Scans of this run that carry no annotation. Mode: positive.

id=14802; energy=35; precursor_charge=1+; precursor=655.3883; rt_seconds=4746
m/z & Intensität [%] \\
273.238 & 17 \\
329.087 & 20 \\
475.483 & 18 \\
491.947 & 24 \\
543.767 & 20 \\
611.402 & 24 \\
612.505 & 22 \\
637.563 & 100 \\
638.439 & 85 \\
639.423 & 67 \\
END

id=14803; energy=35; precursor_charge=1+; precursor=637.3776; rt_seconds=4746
m/z & Intensität [%] \\
183.127 & 2 \\
313.326 & 100 \\
331.289 & 2 \\
355.351 & 3 \\
385.260 & 3 \\
409.401 & 3 \\
439.310 & 12 \\
457.324 & 60 \\
475.385 & 11 \\
619.263 & 4 \\
END

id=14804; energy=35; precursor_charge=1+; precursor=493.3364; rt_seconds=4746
m/z & Intensität [%] \\
335.347 & 12 \\
347.933 & 26 \\
349.772 & 15 \\
390.130 & 11 \\
391.389 & 17 \\
433.357 & 14 \\
439.520 & 12 \\
448.309 & 10 \\
475.276 & 100 \\
476.300 & 19 \\
END

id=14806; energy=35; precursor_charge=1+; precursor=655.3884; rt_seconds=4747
m/z & Intensität [%] \\
321.199 & 16 \\
417.272 & 11 \\
467.377 & 10 \\
566.342 & 11 \\
576.220 & 14 \\
577.787 & 10 \\
609.559 & 12 \\
623.369 & 24 \\
636.436 & 90 \\
637.364 & 100 \\
END

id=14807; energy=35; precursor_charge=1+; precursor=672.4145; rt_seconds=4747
m/z & Intensität [%] \\
221.179 & 27 \\
413.157 & 44 \\
419.483 & 48 \\
434.242 & 34 \\
445.443 & 46 \\
526.489 & 28 \\
586.428 & 49 \\
613.667 & 30 \\
640.600 & 28 \\
653.790 & 100 \\
END

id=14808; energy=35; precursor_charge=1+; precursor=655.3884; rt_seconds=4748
m/z & Intensität [%] \\
444.322 & 13 \\
557.729 & 12 \\
595.509 & 17 \\
612.406 & 12 \\
619.656 & 11 \\
620.574 & 13 \\
637.604 & 77 \\
638.493 & 100 \\
639.305 & 20 \\
647.311 & 16 \\
END

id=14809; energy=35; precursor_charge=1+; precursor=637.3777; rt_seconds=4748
m/z & Intensität [%] \\
313.287 & 100 \\
330.964 & 2 \\
355.332 & 2 \\
383.304 & 2 \\
385.286 & 3 \\
409.299 & 3 \\
439.223 & 15 \\
457.331 & 63 \\
475.268 & 14 \\
619.385 & 3 \\
END

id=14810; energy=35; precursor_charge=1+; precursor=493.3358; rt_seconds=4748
m/z & Intensität [%] \\
307.293 & 54 \\
311.299 & 54 \\
347.154 & 35 \\
350.329 & 39 \\
405.176 & 54 \\
435.452 & 100 \\
474.550 & 55 \\
475.323 & 83 \\
476.575 & 66 \\
484.065 & 86 \\
END

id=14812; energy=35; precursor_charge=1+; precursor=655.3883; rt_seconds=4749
m/z & Intensität [%] \\
313.312 & 27 \\
330.985 & 18 \\
535.526 & 16 \\
574.523 & 16 \\
595.489 & 21 \\
605.386 & 16 \\
611.435 & 16 \\
624.880 & 14 \\
636.640 & 100 \\
637.491 & 82 \\
END

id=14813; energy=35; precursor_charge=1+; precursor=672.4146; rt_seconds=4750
m/z & Intensität [%] \\
372.268 & 41 \\
396.887 & 73 \\
469.405 & 49 \\
552.456 & 50 \\
587.312 & 44 \\
610.056 & 47 \\
628.591 & 44 \\
631.132 & 70 \\
654.378 & 100 \\
655.383 & 82 \\
END

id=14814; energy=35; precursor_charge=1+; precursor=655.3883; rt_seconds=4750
m/z & Intensität [%] \\
448.460 & 16 \\
537.487 & 26 \\
560.205 & 20 \\
577.392 & 16 \\
581.195 & 19 \\
610.075 & 36 \\
611.339 & 22 \\
637.492 & 100 \\
638.513 & 27 \\
639.247 & 25 \\
END

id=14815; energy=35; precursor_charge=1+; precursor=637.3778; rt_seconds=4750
m/z & Intensität [%] \\
313.298 & 100 \\
355.333 & 3 \\
385.270 & 2 \\
397.308 & 2 \\
409.370 & 3 \\
421.415 & 2 \\
439.224 & 15 \\
457.326 & 65 \\
475.371 & 14 \\
619.395 & 4 \\
END

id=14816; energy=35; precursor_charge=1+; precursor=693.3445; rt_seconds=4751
m/z & Intensität [%] \\
293.178 & 93 \\
321.125 & 42 \\
455.232 & 52 \\
531.421 & 73 \\
551.244 & 29 \\
574.424 & 48 \\
595.562 & 30 \\
611.894 & 39 \\
674.538 & 39 \\
675.478 & 100 \\
END

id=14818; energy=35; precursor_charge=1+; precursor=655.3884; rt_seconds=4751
m/z & Intensität [%] \\
313.302 & 16 \\
498.259 & 10 \\
511.484 & 10 \\
548.451 & 16 \\
595.572 & 15 \\
610.331 & 14 \\
626.921 & 9 \\
636.576 & 100 \\
637.521 & 73 \\
638.420 & 11 \\
END

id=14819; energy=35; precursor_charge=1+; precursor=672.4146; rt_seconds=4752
m/z & Intensität [%] \\
313.357 & 53 \\
441.156 & 31 \\
462.500 & 34 \\
525.766 & 32 \\
553.695 & 36 \\
626.151 & 33 \\
637.039 & 30 \\
648.664 & 48 \\
654.361 & 100 \\
655.509 & 92 \\
END

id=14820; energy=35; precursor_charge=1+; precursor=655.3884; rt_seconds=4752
m/z & Intensität [%] \\
309.190 & 13 \\
343.198 & 16 \\
407.082 & 15 \\
493.661 & 11 \\
529.328 & 13 \\
541.727 & 12 \\
574.740 & 15 \\
637.625 & 100 \\
638.494 & 43 \\
639.385 & 25 \\
END

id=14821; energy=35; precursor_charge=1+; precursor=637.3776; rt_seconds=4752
m/z & Intensität [%] \\
239.166 & 2 \\
313.298 & 100 \\
341.228 & 3 \\
385.367 & 3 \\
397.329 & 2 \\
409.368 & 5 \\
439.365 & 10 \\
457.367 & 59 \\
475.256 & 11 \\
619.431 & 3 \\
END

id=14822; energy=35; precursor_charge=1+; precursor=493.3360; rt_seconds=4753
m/z & Intensität [%] \\
295.235 & 28 \\
334.191 & 20 \\
348.797 & 36 \\
379.448 & 27 \\
412.112 & 24 \\
431.447 & 28 \\
434.191 & 24 \\
475.488 & 100 \\
476.401 & 34 \\
483.682 & 32 \\
END

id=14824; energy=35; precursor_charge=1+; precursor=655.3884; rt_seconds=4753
m/z & Intensität [%] \\
239.226 & 15 \\
531.708 & 19 \\
598.276 & 15 \\
599.375 & 11 \\
618.500 & 14 \\
619.261 & 12 \\
626.667 & 10 \\
627.403 & 14 \\
636.652 & 86 \\
637.730 & 100 \\
END

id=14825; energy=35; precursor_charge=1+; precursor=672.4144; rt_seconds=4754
m/z & Intensität [%] \\
321.344 & 57 \\
344.262 & 50 \\
373.106 & 58 \\
427.095 & 60 \\
493.405 & 38 \\
606.456 & 38 \\
627.651 & 55 \\
640.338 & 44 \\
653.852 & 100 \\
655.844 & 70 \\
END

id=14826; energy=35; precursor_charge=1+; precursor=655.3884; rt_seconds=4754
m/z & Intensität [%] \\
249.297 & 21 \\
353.385 & 23 \\
467.125 & 22 \\
579.972 & 25 \\
620.335 & 22 \\
629.067 & 22 \\
633.092 & 23 \\
637.452 & 100 \\
638.546 & 65 \\
639.521 & 32 \\
END

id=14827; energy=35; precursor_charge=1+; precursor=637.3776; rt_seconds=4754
m/z & Intensität [%] \\
183.047 & 2 \\
313.283 & 100 \\
355.292 & 2 \\
409.268 & 3 \\
421.358 & 2 \\
438.736 & 3 \\
439.369 & 11 \\
457.297 & 58 \\
475.408 & 12 \\
619.380 & 4 \\
END

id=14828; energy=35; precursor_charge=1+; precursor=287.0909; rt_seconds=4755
m/z & Intensität [%] \\
201.001 & 4 \\
203.008 & 100 \\
215.078 & 2 \\
END

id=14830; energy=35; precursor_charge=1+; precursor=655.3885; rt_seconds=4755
m/z & Intensität [%] \\
295.165 & 11 \\
341.111 & 9 \\
451.012 & 11 \\
482.557 & 10 \\
595.475 & 13 \\
609.630 & 16 \\
611.512 & 9 \\
618.989 & 11 \\
636.848 & 100 \\
637.647 & 36 \\
END

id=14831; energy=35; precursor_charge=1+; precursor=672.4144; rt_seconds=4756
m/z & Intensität [%] \\
347.651 & 29 \\
458.506 & 18 \\
516.406 & 22 \\
521.251 & 31 \\
628.042 & 21 \\
634.043 & 17 \\
637.287 & 32 \\
654.021 & 100 \\
654.711 & 29 \\
662.762 & 28 \\
END

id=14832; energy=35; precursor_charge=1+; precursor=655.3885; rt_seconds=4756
m/z & Intensität [%] \\
274.190 & 12 \\
497.055 & 14 \\
506.142 & 13 \\
575.614 & 13 \\
597.615 & 15 \\
613.945 & 15 \\
620.502 & 33 \\
628.463 & 13 \\
637.617 & 100 \\
638.411 & 88 \\
END

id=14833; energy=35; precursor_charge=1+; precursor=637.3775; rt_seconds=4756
m/z & Intensität [%] \\
239.090 & 2 \\
313.281 & 100 \\
341.398 & 2 \\
385.324 & 3 \\
409.341 & 2 \\
421.372 & 2 \\
439.276 & 13 \\
457.347 & 61 \\
475.287 & 13 \\
619.492 & 7 \\
END

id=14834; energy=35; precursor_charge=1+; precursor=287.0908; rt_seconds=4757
m/z & Intensität [%] \\
201.029 & 4 \\
202.012 & 5 \\
202.989 & 100 \\
214.987 & 2 \\
269.278 & 1 \\
END

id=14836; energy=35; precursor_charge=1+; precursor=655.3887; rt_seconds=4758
m/z & Intensität [%] \\
313.349 & 17 \\
540.763 & 12 \\
551.450 & 12 \\
556.529 & 18 \\
595.408 & 26 \\
609.319 & 22 \\
619.379 & 19 \\
623.290 & 25 \\
636.599 & 100 \\
637.471 & 92 \\
END

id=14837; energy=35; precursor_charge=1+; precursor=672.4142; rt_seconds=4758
m/z & Intensität [%] \\
321.276 & 17 \\
426.482 & 20 \\
492.824 & 14 \\
499.500 & 14 \\
572.688 & 13 \\
584.360 & 21 \\
615.319 & 12 \\
653.728 & 100 \\
654.823 & 44 \\
655.661 & 13 \\
END

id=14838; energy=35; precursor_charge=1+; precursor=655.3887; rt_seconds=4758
m/z & Intensität [%] \\
428.472 & 15 \\
438.451 & 13 \\
509.853 & 22 \\
563.444 & 12 \\
611.349 & 13 \\
612.613 & 16 \\
624.579 & 14 \\
631.557 & 13 \\
637.879 & 100 \\
638.707 & 34 \\
END

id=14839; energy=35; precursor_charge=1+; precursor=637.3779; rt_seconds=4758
m/z & Intensität [%] \\
183.186 & 2 \\
313.374 & 100 \\
341.209 & 4 \\
355.191 & 3 \\
409.304 & 3 \\
421.310 & 3 \\
439.211 & 15 \\
457.374 & 65 \\
475.193 & 15 \\
618.866 & 8 \\
END

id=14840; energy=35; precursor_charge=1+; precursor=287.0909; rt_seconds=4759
m/z & Intensität [%] \\
201.027 & 4 \\
202.083 & 7 \\
203.005 & 100 \\
215.035 & 2 \\
END

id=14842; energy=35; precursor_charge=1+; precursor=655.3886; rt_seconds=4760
m/z & Intensität [%] \\
407.363 & 19 \\
505.425 & 17 \\
521.213 & 14 \\
539.885 & 23 \\
568.037 & 21 \\
595.300 & 20 \\
609.483 & 23 \\
623.640 & 17 \\
636.554 & 98 \\
637.603 & 100 \\
END

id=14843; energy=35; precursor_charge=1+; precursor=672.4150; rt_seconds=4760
m/z & Intensität [%] \\
426.391 & 23 \\
504.885 & 26 \\
514.211 & 20 \\
605.083 & 24 \\
619.898 & 15 \\
626.345 & 25 \\
627.580 & 22 \\
653.580 & 31 \\
654.580 & 100 \\
655.405 & 50 \\
END

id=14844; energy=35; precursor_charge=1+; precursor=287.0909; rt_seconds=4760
m/z & Intensität [%] \\
144.037 & 1 \\
145.078 & 1 \\
200.991 & 5 \\
202.124 & 7 \\
202.995 & 100 \\
215.055 & 3 \\
269.191 & 1 \\
END

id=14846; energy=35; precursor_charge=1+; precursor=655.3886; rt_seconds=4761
m/z & Intensität [%] \\
357.155 & 29 \\
444.511 & 20 \\
609.484 & 20 \\
612.683 & 22 \\
613.361 & 19 \\
620.049 & 21 \\
637.506 & 100 \\
638.261 & 48 \\
639.116 & 28 \\
639.944 & 38 \\
END

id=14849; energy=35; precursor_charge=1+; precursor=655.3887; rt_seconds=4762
m/z & Intensität [%] \\
323.186 & 19 \\
523.191 & 16 \\
569.439 & 12 \\
593.519 & 17 \\
609.438 & 20 \\
615.694 & 17 \\
619.613 & 14 \\
636.671 & 100 \\
637.690 & 93 \\
645.789 & 12 \\
END

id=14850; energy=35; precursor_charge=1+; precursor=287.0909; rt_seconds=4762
m/z & Intensität [%] \\
145.055 & 1 \\
201.061 & 3 \\
202.971 & 100 \\
215.073 & 2 \\
END

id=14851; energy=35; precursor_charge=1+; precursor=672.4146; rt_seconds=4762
m/z & Intensität [%] \\
293.181 & 61 \\
364.413 & 48 \\
405.127 & 49 \\
531.429 & 49 \\
537.410 & 85 \\
595.884 & 51 \\
628.246 & 89 \\
640.469 & 47 \\
653.611 & 76 \\
654.549 & 100 \\
END

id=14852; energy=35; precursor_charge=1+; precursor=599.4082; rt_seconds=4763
m/z & Intensität [%] \\
203.192 & 11 \\
221.122 & 100 \\
299.037 & 13 \\
391.422 & 37 \\
419.362 & 9 \\
427.316 & 16 \\
507.383 & 70 \\
563.570 & 15 \\
580.855 & 14 \\
581.584 & 57 \\
END

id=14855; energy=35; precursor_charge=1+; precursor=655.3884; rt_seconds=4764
m/z & Intensität [%] \\
320.144 & 10 \\
429.496 & 18 \\
577.543 & 10 \\
595.683 & 23 \\
609.492 & 25 \\
619.578 & 12 \\
627.514 & 9 \\
636.675 & 100 \\
637.606 & 82 \\
638.355 & 18 \\
END

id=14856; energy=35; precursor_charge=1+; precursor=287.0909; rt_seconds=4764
m/z & Intensität [%] \\
145.083 & 1 \\
201.028 & 4 \\
202.130 & 7 \\
203.003 & 100 \\
215.026 & 2 \\
END

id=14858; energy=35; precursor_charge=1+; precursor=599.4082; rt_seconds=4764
m/z & Intensität [%] \\
181.073 & 10 \\
221.172 & 100 \\
299.276 & 10 \\
391.356 & 33 \\
419.391 & 11 \\
427.478 & 13 \\
507.362 & 70 \\
563.454 & 13 \\
580.653 & 16 \\
581.654 & 52 \\
END

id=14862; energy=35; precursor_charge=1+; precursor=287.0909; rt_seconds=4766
m/z & Intensität [%] \\
145.167 & 2 \\
200.977 & 5 \\
202.167 & 8 \\
203.066 & 100 \\
215.028 & 2 \\
269.206 & 1 \\
END

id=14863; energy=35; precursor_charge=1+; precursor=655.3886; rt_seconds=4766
m/z & Intensität [%] \\
295.250 & 16 \\
513.797 & 11 \\
594.888 & 17 \\
609.069 & 14 \\
611.547 & 12 \\
624.389 & 14 \\
628.227 & 13 \\
636.535 & 84 \\
637.447 & 100 \\
643.518 & 14 \\
END

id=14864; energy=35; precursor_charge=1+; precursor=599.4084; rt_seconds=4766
m/z & Intensität [%] \\
207.168 & 13 \\
221.082 & 100 \\
287.183 & 13 \\
299.362 & 11 \\
391.349 & 34 \\
419.331 & 14 \\
427.297 & 19 \\
507.497 & 78 \\
580.685 & 18 \\
581.551 & 58 \\
END

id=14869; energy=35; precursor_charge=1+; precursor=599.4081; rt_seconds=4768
m/z & Intensität [%] \\
203.193 & 11 \\
221.197 & 100 \\
287.130 & 11 \\
365.354 & 12 \\
391.393 & 39 \\
427.429 & 22 \\
441.402 & 12 \\
507.426 & 81 \\
563.578 & 14 \\
581.598 & 59 \\
END

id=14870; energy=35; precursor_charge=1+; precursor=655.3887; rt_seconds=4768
m/z & Intensität [%] \\
389.402 & 16 \\
503.226 & 18 \\
525.181 & 15 \\
565.318 & 13 \\
595.645 & 41 \\
601.693 & 18 \\
636.699 & 100 \\
637.469 & 62 \\
638.845 & 20 \\
645.511 & 19 \\
END

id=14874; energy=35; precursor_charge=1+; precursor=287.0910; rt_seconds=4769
m/z & Intensität [%] \\
201.019 & 5 \\
202.210 & 9 \\
203.059 & 100 \\
215.015 & 2 \\
END

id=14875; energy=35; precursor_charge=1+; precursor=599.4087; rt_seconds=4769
m/z & Intensität [%] \\
203.118 & 15 \\
221.107 & 100 \\
299.226 & 13 \\
365.386 & 12 \\
391.429 & 34 \\
419.291 & 14 \\
427.353 & 27 \\
507.452 & 74 \\
580.720 & 25 \\
581.502 & 64 \\
END

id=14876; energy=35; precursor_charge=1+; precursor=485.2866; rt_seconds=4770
m/z & Intensität [%] \\
255.225 & 8 \\
367.175 & 10 \\
384.248 & 12 \\
423.020 & 16 \\
425.203 & 10 \\
439.296 & 12 \\
449.355 & 80 \\
466.103 & 12 \\
466.878 & 100 \\
467.551 & 37 \\
END

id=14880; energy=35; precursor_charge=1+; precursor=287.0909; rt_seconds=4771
m/z & Intensität [%] \\
201.013 & 4 \\
202.247 & 9 \\
203.038 & 100 \\
215.049 & 2 \\
269.207 & 1 \\
END

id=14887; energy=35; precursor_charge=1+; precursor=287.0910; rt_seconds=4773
m/z & Intensität [%] \\
145.112 & 1 \\
200.982 & 4 \\
202.082 & 7 \\
203.020 & 100 \\
215.069 & 2 \\
END

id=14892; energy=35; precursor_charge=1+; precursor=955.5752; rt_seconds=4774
m/z & Intensität [%] \\
337.401 & 21 \\
460.380 & 16 \\
476.386 & 9 \\
478.215 & 100 \\
662.988 & 3 \\
750.876 & 6 \\
765.357 & 5 \\
893.363 & 4 \\
927.799 & 5 \\
937.437 & 8 \\
END

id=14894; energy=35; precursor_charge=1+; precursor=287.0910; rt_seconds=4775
m/z & Intensität [%] \\
201.088 & 5 \\
202.987 & 100 \\
214.976 & 2 \\
END

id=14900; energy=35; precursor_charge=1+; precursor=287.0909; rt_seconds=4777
m/z & Intensität [%] \\
201.031 & 4 \\
203.027 & 100 \\
215.008 & 2 \\
END

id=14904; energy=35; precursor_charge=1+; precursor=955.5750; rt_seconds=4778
m/z & Intensität [%] \\
337.169 & 12 \\
460.238 & 12 \\
478.283 & 100 \\
799.287 & 2 \\
832.455 & 2 \\
893.769 & 5 \\
894.430 & 4 \\
924.419 & 4 \\
926.964 & 3 \\
936.729 & 5 \\
END

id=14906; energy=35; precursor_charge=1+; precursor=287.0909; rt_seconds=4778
m/z & Intensität [%] \\
200.973 & 4 \\
202.142 & 8 \\
202.997 & 100 \\
215.022 & 2 \\
END

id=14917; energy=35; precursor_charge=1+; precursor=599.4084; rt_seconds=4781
m/z & Intensität [%] \\
203.172 & 15 \\
221.089 & 100 \\
299.224 & 16 \\
365.365 & 11 \\
391.369 & 37 \\
419.425 & 15 \\
427.314 & 25 \\
507.494 & 56 \\
563.520 & 12 \\
581.414 & 59 \\
END

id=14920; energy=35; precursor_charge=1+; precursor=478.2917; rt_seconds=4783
m/z & Intensität [%] \\
245.227 & 2 \\
306.306 & 3 \\
337.305 & 78 \\
416.709 & 2 \\
417.367 & 3 \\
460.251 & 100 \\
END

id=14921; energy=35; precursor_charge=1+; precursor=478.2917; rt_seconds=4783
m/z & Intensität [%] \\
245.269 & 2 \\
263.316 & 4 \\
264.276 & 1 \\
337.300 & 75 \\
338.349 & 29 \\
417.174 & 4 \\
418.261 & 2 \\
460.284 & 100 \\
461.322 & 32 \\
END

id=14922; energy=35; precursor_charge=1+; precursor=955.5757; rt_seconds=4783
m/z & Intensität [%] \\
337.363 & 15 \\
460.326 & 23 \\
478.259 & 100 \\
635.424 & 4 \\
805.423 & 5 \\
883.839 & 4 \\
922.583 & 5 \\
928.940 & 16 \\
936.313 & 5 \\
938.777 & 4 \\
END

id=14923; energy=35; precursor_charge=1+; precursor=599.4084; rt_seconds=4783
m/z & Intensität [%] \\
203.096 & 10 \\
221.145 & 100 \\
247.168 & 11 \\
299.283 & 17 \\
391.391 & 40 \\
419.398 & 18 \\
427.275 & 24 \\
507.481 & 65 \\
563.464 & 10 \\
581.614 & 56 \\
END

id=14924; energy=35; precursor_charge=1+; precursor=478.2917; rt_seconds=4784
m/z & Intensität [%] \\
264.256 & 2 \\
265.275 & 1 \\
307.289 & 2 \\
337.322 & 17 \\
338.323 & 79 \\
417.427 & 2 \\
418.262 & 4 \\
419.182 & 2 \\
461.222 & 100 \\
462.286 & 55 \\
END

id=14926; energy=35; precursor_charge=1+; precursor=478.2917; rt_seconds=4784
m/z & Intensität [%] \\
245.182 & 3 \\
337.410 & 80 \\
417.112 & 6 \\
460.240 & 100 \\
END

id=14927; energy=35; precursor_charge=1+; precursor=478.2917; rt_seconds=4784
m/z & Intensität [%] \\
245.238 & 2 \\
263.223 & 4 \\
264.280 & 2 \\
337.297 & 84 \\
338.303 & 31 \\
380.363 & 2 \\
417.199 & 5 \\
418.336 & 1 \\
460.242 & 100 \\
461.249 & 40 \\
END

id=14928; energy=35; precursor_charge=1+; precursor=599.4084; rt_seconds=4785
m/z & Intensität [%] \\
203.107 & 13 \\
221.185 & 100 \\
247.242 & 13 \\
299.307 & 13 \\
391.312 & 49 \\
419.346 & 15 \\
427.508 & 21 \\
507.416 & 60 \\
563.412 & 11 \\
581.462 & 48 \\
END

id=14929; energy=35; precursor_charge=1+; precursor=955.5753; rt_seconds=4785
m/z & Intensität [%] \\
337.185 & 6 \\
417.173 & 9 \\
460.267 & 11 \\
478.318 & 100 \\
575.630 & 8 \\
841.140 & 7 \\
893.641 & 10 \\
923.413 & 17 \\
932.458 & 8 \\
936.371 & 7 \\
END

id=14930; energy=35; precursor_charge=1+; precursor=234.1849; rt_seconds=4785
m/z & Intensität [%] \\
95.047 & 1 \\
105.077 & 36 \\
121.993 & 100 \\
END

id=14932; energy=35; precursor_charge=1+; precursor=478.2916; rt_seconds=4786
m/z & Intensität [%] \\
263.242 & 5 \\
337.413 & 73 \\
417.196 & 5 \\
460.249 & 100 \\
END

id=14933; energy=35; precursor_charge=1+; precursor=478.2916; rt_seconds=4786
m/z & Intensität [%] \\
245.271 & 2 \\
263.279 & 4 \\
337.358 & 79 \\
417.156 & 6 \\
418.297 & 2 \\
460.268 & 100 \\
461.273 & 29 \\
END

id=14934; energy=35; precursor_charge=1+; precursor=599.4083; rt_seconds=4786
m/z & Intensität [%] \\
203.161 & 13 \\
221.177 & 100 \\
247.217 & 10 \\
299.267 & 14 \\
391.406 & 41 \\
419.311 & 15 \\
427.389 & 17 \\
507.461 & 52 \\
525.391 & 9 \\
581.487 & 63 \\
END

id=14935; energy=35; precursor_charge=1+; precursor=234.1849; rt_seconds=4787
m/z & Intensität [%] \\
94.989 & 1 \\
104.984 & 37 \\
121.969 & 100 \\
END

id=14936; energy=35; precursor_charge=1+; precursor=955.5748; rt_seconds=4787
m/z & Intensität [%] \\
337.178 & 10 \\
460.373 & 17 \\
478.338 & 100 \\
594.913 & 5 \\
627.751 & 5 \\
789.723 & 6 \\
863.623 & 8 \\
908.967 & 10 \\
918.788 & 6 \\
937.458 & 15 \\
END

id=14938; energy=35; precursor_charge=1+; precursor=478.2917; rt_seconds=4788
m/z & Intensität [%] \\
263.292 & 5 \\
337.333 & 78 \\
417.225 & 4 \\
460.256 & 100 \\
END

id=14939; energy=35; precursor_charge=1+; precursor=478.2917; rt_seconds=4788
m/z & Intensität [%] \\
155.047 & 1 \\
263.221 & 4 \\
264.245 & 2 \\
337.294 & 74 \\
338.326 & 27 \\
417.098 & 5 \\
418.263 & 2 \\
460.262 & 100 \\
461.306 & 39 \\
END

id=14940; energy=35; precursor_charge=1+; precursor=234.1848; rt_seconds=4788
m/z & Intensität [%] \\
104.968 & 36 \\
121.988 & 100 \\
END

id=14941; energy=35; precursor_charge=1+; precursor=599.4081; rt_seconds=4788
m/z & Intensität [%] \\
203.212 & 13 \\
221.153 & 100 \\
247.169 & 10 \\
299.304 & 13 \\
391.375 & 40 \\
419.255 & 16 \\
427.391 & 21 \\
507.440 & 49 \\
563.428 & 12 \\
581.478 & 52 \\
END

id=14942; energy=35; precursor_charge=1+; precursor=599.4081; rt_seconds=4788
m/z & Intensität [%] \\
203.077 & 16 \\
221.157 & 100 \\
222.166 & 16 \\
247.119 & 12 \\
391.291 & 39 \\
419.346 & 15 \\
427.250 & 21 \\
507.381 & 39 \\
581.502 & 47 \\
582.683 & 19 \\
END

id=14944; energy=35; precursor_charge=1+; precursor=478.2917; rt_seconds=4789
m/z & Intensität [%] \\
263.329 & 4 \\
306.312 & 1 \\
337.320 & 68 \\
417.199 & 4 \\
460.177 & 100 \\
END

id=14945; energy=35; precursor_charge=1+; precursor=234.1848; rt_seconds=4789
m/z & Intensität [%] \\
95.092 & 1 \\
105.000 & 36 \\
121.993 & 100 \\
END

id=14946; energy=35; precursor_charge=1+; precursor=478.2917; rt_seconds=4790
m/z & Intensität [%] \\
245.258 & 2 \\
263.229 & 3 \\
337.346 & 76 \\
417.091 & 5 \\
418.178 & 1 \\
460.281 & 100 \\
461.256 & 42 \\
END

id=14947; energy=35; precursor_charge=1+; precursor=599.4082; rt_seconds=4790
m/z & Intensität [%] \\
203.140 & 14 \\
221.124 & 100 \\
247.241 & 14 \\
299.159 & 13 \\
365.381 & 11 \\
391.293 & 42 \\
419.393 & 18 \\
427.353 & 25 \\
507.392 & 48 \\
581.451 & 56 \\
END

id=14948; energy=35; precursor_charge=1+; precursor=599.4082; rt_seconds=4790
m/z & Intensität [%] \\
203.092 & 11 \\
221.150 & 100 \\
247.276 & 10 \\
299.298 & 12 \\
391.291 & 35 \\
419.374 & 15 \\
427.333 & 19 \\
507.420 & 44 \\
581.473 & 46 \\
582.495 & 19 \\
END

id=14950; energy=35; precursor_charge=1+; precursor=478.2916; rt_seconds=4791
m/z & Intensität [%] \\
245.160 & 1 \\
263.272 & 5 \\
337.387 & 73 \\
417.259 & 4 \\
460.239 & 100 \\
END

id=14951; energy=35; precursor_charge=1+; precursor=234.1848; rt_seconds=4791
m/z & Intensität [%] \\
95.115 & 1 \\
104.951 & 39 \\
122.012 & 100 \\
END

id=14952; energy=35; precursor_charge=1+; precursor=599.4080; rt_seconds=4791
m/z & Intensität [%] \\
203.157 & 19 \\
221.189 & 100 \\
247.236 & 15 \\
299.203 & 13 \\
365.255 & 14 \\
391.289 & 37 \\
419.313 & 17 \\
427.452 & 21 \\
507.402 & 54 \\
581.596 & 49 \\
END

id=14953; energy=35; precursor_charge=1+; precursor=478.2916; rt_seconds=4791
m/z & Intensität [%] \\
245.167 & 1 \\
263.192 & 4 \\
337.324 & 76 \\
338.408 & 26 \\
417.168 & 5 \\
418.194 & 1 \\
435.247 & 1 \\
460.268 & 100 \\
461.352 & 32 \\
END

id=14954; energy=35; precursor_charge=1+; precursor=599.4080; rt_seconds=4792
m/z & Intensität [%] \\
221.090 & 100 \\
247.296 & 10 \\
299.237 & 12 \\
391.263 & 33 \\
419.355 & 17 \\
427.373 & 12 \\
441.348 & 10 \\
507.377 & 42 \\
581.440 & 48 \\
582.559 & 18 \\
END

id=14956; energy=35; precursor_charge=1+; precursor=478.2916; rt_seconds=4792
m/z & Intensität [%] \\
337.346 & 72 \\
417.131 & 5 \\
460.227 & 100 \\
END

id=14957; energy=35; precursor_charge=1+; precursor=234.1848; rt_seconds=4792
m/z & Intensität [%] \\
94.997 & 1 \\
104.963 & 36 \\
121.968 & 100 \\
END

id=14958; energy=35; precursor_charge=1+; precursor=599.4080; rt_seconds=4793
m/z & Intensität [%] \\
203.193 & 13 \\
211.228 & 9 \\
221.195 & 100 \\
299.299 & 12 \\
391.307 & 37 \\
419.422 & 14 \\
427.423 & 17 \\
507.347 & 42 \\
563.443 & 9 \\
581.459 & 54 \\
END

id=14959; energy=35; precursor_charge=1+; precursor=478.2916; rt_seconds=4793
m/z & Intensität [%] \\
245.296 & 1 \\
263.230 & 4 \\
264.216 & 2 \\
307.338 & 1 \\
337.359 & 74 \\
338.392 & 32 \\
417.135 & 6 \\
418.307 & 2 \\
460.264 & 100 \\
461.241 & 43 \\
END

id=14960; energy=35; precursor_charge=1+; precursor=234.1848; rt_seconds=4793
m/z & Intensität [%] \\
96.055 & 1 \\
105.007 & 33 \\
106.010 & 34 \\
122.026 & 84 \\
122.997 & 100 \\
179.049 & 2 \\
217.137 & 1 \\
END

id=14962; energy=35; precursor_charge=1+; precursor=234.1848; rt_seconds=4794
m/z & Intensität [%] \\
95.026 & 1 \\
104.964 & 37 \\
121.968 & 100 \\
END

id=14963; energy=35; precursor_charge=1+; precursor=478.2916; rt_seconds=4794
m/z & Intensität [%] \\
154.814 & 1 \\
245.101 & 2 \\
263.331 & 5 \\
306.378 & 2 \\
337.396 & 79 \\
417.106 & 6 \\
460.296 & 100 \\
END

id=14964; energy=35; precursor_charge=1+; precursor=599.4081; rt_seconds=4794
m/z & Intensität [%] \\
203.172 & 15 \\
221.157 & 100 \\
247.162 & 12 \\
299.302 & 16 \\
365.376 & 12 \\
391.413 & 38 \\
419.383 & 17 \\
427.291 & 25 \\
507.456 & 48 \\
581.570 & 56 \\
END

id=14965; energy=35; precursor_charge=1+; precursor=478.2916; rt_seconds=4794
m/z & Intensität [%] \\
263.190 & 4 \\
337.294 & 87 \\
417.223 & 4 \\
418.201 & 2 \\
421.391 & 1 \\
460.278 & 100 \\
461.261 & 50 \\
END

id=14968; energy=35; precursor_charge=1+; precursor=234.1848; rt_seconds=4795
m/z & Intensität [%] \\
94.994 & 1 \\
104.983 & 35 \\
122.003 & 100 \\
END

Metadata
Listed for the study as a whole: Petroselinum crispum, blank sample
Acquired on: LTQ-FT (Thermo Fisher Scientific)
Sample: cultivar: Paramount; treatment: cultivation shelf grown, 34S labeled; organism: Petroselinum crispum; tissue: shoot
Study: LC-MS analysis of parsley
Accession: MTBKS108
